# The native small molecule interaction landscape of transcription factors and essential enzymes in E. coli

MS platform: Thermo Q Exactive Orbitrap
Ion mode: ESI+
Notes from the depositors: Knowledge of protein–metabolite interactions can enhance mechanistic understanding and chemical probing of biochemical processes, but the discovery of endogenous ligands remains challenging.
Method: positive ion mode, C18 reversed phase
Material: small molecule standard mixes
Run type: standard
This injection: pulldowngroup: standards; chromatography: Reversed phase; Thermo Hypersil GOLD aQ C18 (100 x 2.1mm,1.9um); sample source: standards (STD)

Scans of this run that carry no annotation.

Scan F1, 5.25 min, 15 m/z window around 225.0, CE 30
m/z (Th)	Abundance
53.039	187
55.055	159
57.071	261
58.066	268
67.055	192
69.071	276
79.055	250
81.070	279
83.086	168
84.960	167
90.977	403
91.054	172
93.070	615
95.050	380
95.086	307
107.086	213
109.101	210
121.065	269
121.101	199
123.081	169
141.000	292
165.055	422
192.962	190
219.047	196
222.112	283
224.128	999
225.043	683
225.131	154

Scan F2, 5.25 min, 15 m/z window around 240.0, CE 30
m/z (Th)	Abundance
55.055	162
57.071	436
58.066	999
67.055	160
69.071	222
71.086	103
81.070	425
83.086	161
89.060	99
93.037	114
93.070	124
95.086	307
97.102	109
107.086	179
109.101	157
119.086	97
121.101	150
123.117	289
135.080	192
135.117	97
209.116	107
218.868	91
226.894	315
235.169	293
235.205	89
237.079	189
237.148	139
239.070	287

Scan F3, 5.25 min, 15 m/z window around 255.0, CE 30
m/z (Th)	Abundance
51.941	334
55.055	269
57.071	999
67.055	316
69.071	508
71.050	206
71.086	332
81.070	621
83.086	384
93.037	425
93.070	255
95.086	657
97.065	164
97.102	198
98.984	346
107.086	232
109.101	413
119.086	174
121.101	308
135.117	229
209.117	410
218.868	322
219.874	197
230.248	187
237.111	218
249.184	222
251.127	193
255.064	991

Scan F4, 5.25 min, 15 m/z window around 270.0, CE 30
m/z (Th)	Abundance
51.941	348
55.055	319
57.071	999
67.055	376
69.071	514
70.066	218
71.086	579
81.070	660
83.086	551
85.102	294
88.076	310
93.037	450
93.070	218
95.086	807
97.101	325
106.086	255
107.086	238
109.101	537
113.060	172
121.101	283
123.080	173
123.117	287
135.116	200
153.018	198
218.868	918
219.869	314
236.878	327
265.179	190

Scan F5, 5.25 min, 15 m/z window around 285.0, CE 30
m/z (Th)	Abundance
51.941	306
55.055	577
57.071	747
67.055	606
69.070	761
71.050	270
71.086	453
79.055	253
81.070	928
83.086	541
88.076	265
89.060	259
93.037	362
93.070	425
95.086	999
97.065	288
97.102	429
107.086	330
109.101	808
121.101	376
123.117	371
135.117	261
149.023	587
218.868	655
220.884	347
242.247	281
279.232	362
283.262	998

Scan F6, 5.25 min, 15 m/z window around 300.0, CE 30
m/z (Th)	Abundance
51.941	229
55.055	433
57.071	926
67.055	382
69.071	600
71.086	356
79.055	226
81.070	819
83.086	566
88.076	315
93.037	891
93.070	267
95.086	934
97.102	300
107.086	304
109.101	589
119.086	262
121.101	478
123.117	398
133.101	230
137.132	215
149.024	277
218.869	569
279.232	276
295.227	252
298.347	307
299.062	999
300.063	292

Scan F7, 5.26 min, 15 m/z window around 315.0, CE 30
m/z (Th)	Abundance
55.055	158
57.071	511
67.055	206
69.071	287
71.086	190
75.027	275
77.042	290
81.070	305
83.086	243
91.058	352
93.037	854
93.070	160
95.086	362
97.102	140
109.101	347
111.044	128
121.101	128
123.117	134
153.055	187
209.117	999
210.120	117
218.869	147
237.112	703
255.123	310
293.174	136
309.203	628
311.184	236
313.274	184

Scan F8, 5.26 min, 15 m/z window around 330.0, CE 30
m/z (Th)	Abundance
55.055	21
57.071	31
67.055	28
69.071	32
75.027	269
81.070	37
83.086	28
93.037	999
94.036	39
95.016	70
95.034	40
95.086	33
98.985	32
109.101	31
111.048	33
123.117	23
325.292	355
326.294	112

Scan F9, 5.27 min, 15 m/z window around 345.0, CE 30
m/z (Th)	Abundance
55.055	55
57.071	69
58.066	62
59.032	60
61.011	99
67.055	72
69.071	94
71.086	77
73.048	62
75.027	235
77.042	351
79.022	101
81.070	87
83.086	91
91.058	375
93.037	999
94.036	59
95.016	53
95.086	91
97.102	80
105.073	124
109.101	66
323.277	102
329.323	487
330.326	152
339.272	78
341.286	81
342.259	56

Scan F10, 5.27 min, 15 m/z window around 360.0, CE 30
m/z (Th)	Abundance
55.055	121
57.071	195
67.055	212
69.071	252
71.086	126
75.027	248
79.055	93
81.070	290
83.086	139
91.058	106
93.037	999
93.070	141
95.086	411
97.102	118
105.070	96
107.053	215
107.086	165
109.101	277
119.086	91
121.101	171
123.117	127
135.117	117
149.132	91
323.276	199
337.256	94
353.267	97
357.278	484
358.282	140

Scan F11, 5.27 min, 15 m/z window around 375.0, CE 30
m/z (Th)	Abundance
55.055	200
57.071	403
67.055	195
69.071	291
71.086	217
72.081	149
73.048	197
75.027	260
81.071	339
83.086	233
91.058	919
93.037	999
93.070	135
95.016	369
95.086	429
97.065	142
97.102	131
107.052	155
107.086	223
109.102	441
121.102	156
123.117	186
268.263	903
269.267	182
285.009	265
355.071	324
363.308	216
368.335	195

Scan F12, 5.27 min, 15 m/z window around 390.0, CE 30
m/z (Th)	Abundance
55.055	153
57.071	238
67.055	124
69.071	278
70.066	121
71.086	195
81.070	226
83.086	132
93.037	246
95.086	260
97.101	132
107.086	130
109.102	235
111.117	123
112.112	999
113.116	106
115.087	235
121.101	102
133.101	118
149.023	921
165.018	212
167.034	155
197.201	275
263.071	146
307.096	124
377.354	151
383.294	176
387.320	107
